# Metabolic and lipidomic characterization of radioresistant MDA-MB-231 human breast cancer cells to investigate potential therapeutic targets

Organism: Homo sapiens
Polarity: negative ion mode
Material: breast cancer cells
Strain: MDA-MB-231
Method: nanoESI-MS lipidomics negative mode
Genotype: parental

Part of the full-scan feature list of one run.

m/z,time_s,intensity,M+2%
585.2,1,1.4e4,-
562.2,2,8.5e3,-
565.3,2,1.2e4,-
785.6,2,9.6e3,-
594.2,2,9.6e3,-
584.1,2,7.6e3,-
608.8,3,8.2e3,-
537.0,3,1.8e4,-
535.2,3,1.3e4,-
563.8,3,1.2e4,-
566.1,3,8.9e3,-
760.7,3,8.1e3,-
887.6,3,7.0e3,-
584.4,4,1.2e4,-
535.7,4,8.2e3,-
608.3,4,7.3e3,-
562.4,4,1.0e4,-
559.1,4,8.7e3,-
537.2,4,1.4e4,-
587.1,4,1.0e4,-
562.8,5,1.9e4,-
536.3,5,8.2e3,-
582.6,5,6.5e3,-
785.5,5,9.8e3,-
787.9,5,9.7e3,-
538.2,5,6.7e3,-
610.9,5,7.0e3,-
562.3,6,9.7e3,-
785.2,6,6.8e3,-
789.5,6,6.5e3,-
536.7,6,1.3e4,-
785.8,6,1.1e4,-
760.3,6,9.6e3,-
536.0,6,8.5e3,-
585.1,7,1.4e4,-
788.5,7,1.1e4,-
561.3,7,9.1e3,-
608.7,7,8.0e3,-
887.6,7,7.7e3,-
534.5,7,6.6e3,-
